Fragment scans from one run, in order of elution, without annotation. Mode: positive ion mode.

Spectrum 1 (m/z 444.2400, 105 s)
strong (>30%): 147.053 244.114
medium (5-30%): 70.032 86.065 129.076 130.025 155.059 166.032 173.108 197.110 227.086 245.116 261.109 263.093

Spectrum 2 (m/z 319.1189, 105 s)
strong (>30%): 182.064 211.069
medium (5-30%): 181.055 183.069 195.074 197.053 209.054 212.072 223.069 241.081 247.071 265.085 301.107 319.117

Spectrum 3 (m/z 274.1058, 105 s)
strong (>30%): 130.040
medium (5-30%): 120.054 131.043 146.036 188.051
weak (<5%): 159.070

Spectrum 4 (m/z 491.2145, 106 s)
strong (>30%): 182.025 229.138
medium (5-30%): 70.032 120.055 144.058 158.075 171.056 183.026 183.130 230.142 231.098 244.114 246.027 263.056

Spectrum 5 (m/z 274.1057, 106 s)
strong (>30%): 130.040
medium (5-30%): 120.055 131.043 146.036 188.051

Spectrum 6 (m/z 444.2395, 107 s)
strong (>30%): 147.053 244.114
medium (5-30%): 70.032 86.066 129.078 130.025 173.108 197.110 198.110 199.090 227.087 245.118 261.109 263.093

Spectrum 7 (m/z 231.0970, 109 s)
strong (>30%): 143.049 158.074 168.059
medium (5-30%): 130.040 144.057 146.036 154.042 156.058 157.066 159.077 169.066 188.051
weak (<5%): 118.039 167.052

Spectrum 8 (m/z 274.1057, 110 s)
strong (>30%): 130.040
medium (5-30%): 120.055 131.043 146.037 188.051
weak (<5%): 144.056 157.054

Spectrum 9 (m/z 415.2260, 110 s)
strong (>30%): 219.093
medium (5-30%): 70.031 129.077 143.094 144.057 155.059 156.055 169.113 183.129 197.109 214.110 220.097 237.107 244.113

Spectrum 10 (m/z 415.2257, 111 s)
strong (>30%): 219.094
medium (5-30%): 70.032 110.043 127.062 144.057 155.060 169.113 183.128 197.111 211.126 213.105 214.109 220.096 237.105

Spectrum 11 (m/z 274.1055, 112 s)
strong (>30%): 130.040
medium (5-30%): 118.039 120.055 131.044 146.037 157.054 158.038 188.052
weak (<5%): 132.055 144.058 159.068 170.037

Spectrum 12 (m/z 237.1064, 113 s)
strong (>30%): 120.054
medium (5-30%): 72.904 98.029 103.025 110.045 112.002 121.060 132.019 146.950 159.068 164.964 169.113 197.109 235.099

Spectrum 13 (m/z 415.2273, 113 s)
strong (>30%): 169.112 219.093
medium (5-30%): 70.033 110.044 120.056 156.057 183.130 197.110 211.125 213.105 214.109 220.095 237.105 316.176

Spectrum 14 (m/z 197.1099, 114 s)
strong (>30%): 70.032 98.031 124.086 154.051 169.113 197.110
medium (5-30%): 72.047 100.047 111.999 137.046 141.115 153.043 155.056 180.081

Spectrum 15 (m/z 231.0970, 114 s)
strong (>30%): 143.049 158.074 168.059
medium (5-30%): 118.038 125.045 130.039 144.055 146.037 154.042 156.058 157.066 159.077
weak (<5%): 167.051 169.063

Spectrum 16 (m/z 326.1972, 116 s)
strong (>30%): 70.031 136.051 183.130 229.138
medium (5-30%): 84.049 86.066 107.021 110.045 116.045 120.053 126.028 211.125 324.196 326.196

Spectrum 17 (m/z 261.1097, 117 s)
strong (>30%): 107.021 136.051 154.051
medium (5-30%): 70.032 91.024 98.031 113.044 119.023 120.054 137.053 153.043 155.059 188.087 261.109

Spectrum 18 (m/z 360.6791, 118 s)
strong (>30%): 110.044 116.044 129.077 176.097 197.110
medium (5-30%): 70.032 84.050 130.978 148.988 166.041 226.102 235.108 249.108 289.146

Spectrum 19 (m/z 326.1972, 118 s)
strong (>30%): 70.031 136.052 183.129 229.138
medium (5-30%): 86.065 98.030 107.021 114.015 120.054 126.029 130.975 211.127 230.143 326.200

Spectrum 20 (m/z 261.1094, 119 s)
strong (>30%): 107.021 136.051 154.051 155.059
medium (5-30%): 91.024 98.030 113.044 119.023 120.054 130.977 146.072 188.087 215.066 261.109

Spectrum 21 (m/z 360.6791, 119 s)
strong (>30%): 110.044 116.044 129.077 197.110
medium (5-30%): 84.050 120.054 156.053 166.039 176.098 226.101 244.113 249.110 251.138 289.144

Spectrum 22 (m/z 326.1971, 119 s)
strong (>30%): 70.032 183.129 229.138
medium (5-30%): 84.050 98.030 107.022 116.045 130.975 136.051 181.077 195.094 197.109 211.127 230.141

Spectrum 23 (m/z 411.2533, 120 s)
strong (>30%): 213.106
medium (5-30%): 70.032 72.048 116.043 136.051 155.060 169.112 171.129 183.130 197.110 214.109 219.094
weak (<5%): 199.126 201.107

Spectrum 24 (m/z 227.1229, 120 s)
strong (>30%): 86.029 114.027 125.045 136.086 137.083 170.047 227.123
medium (5-30%): 114.064 143.051 149.084 158.074 163.101 181.078 199.125

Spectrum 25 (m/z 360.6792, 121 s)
strong (>30%): 110.044 116.044 129.077
medium (5-30%): 70.031 84.049 86.065 156.054 166.038 176.097 197.109 223.139 226.102 235.103 244.114

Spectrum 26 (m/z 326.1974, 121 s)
strong (>30%): 70.032 136.051 183.130 229.138
medium (5-30%): 86.065 98.031 107.020 110.044 116.045 181.078 205.023 211.125 230.142 326.196

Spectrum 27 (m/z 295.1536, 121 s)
strong (>30%): 136.051
medium (5-30%): 91.024 119.022 137.054 175.065 231.097
weak (<5%): 120.054 203.101

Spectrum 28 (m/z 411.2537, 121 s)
strong (>30%): 213.106
medium (5-30%): 70.032 116.044 136.051 169.113 171.129 183.129 197.109 214.109 227.123
weak (<5%): 86.064 120.055 127.063

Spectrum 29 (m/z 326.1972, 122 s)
strong (>30%): 70.031 136.051 183.129 229.139
medium (5-30%): 86.066 98.031 107.020 116.043 120.055 126.029 181.077 211.127 230.141 326.199

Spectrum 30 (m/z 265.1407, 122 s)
strong (>30%): 72.048 120.054 146.073
medium (5-30%): 70.032 91.024 103.025 116.043 130.040 130.976 131.024 133.040 148.988 166.066 175.064

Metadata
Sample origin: Micrococcus sp.
Acquired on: impact HD
Setting: human skin isolate
Material: culture extract of skin isolate
Extract: SPE HLB, 100% MeOH elution
Medium: TSB
Study: Human Skin Microbiome Isolates
Repository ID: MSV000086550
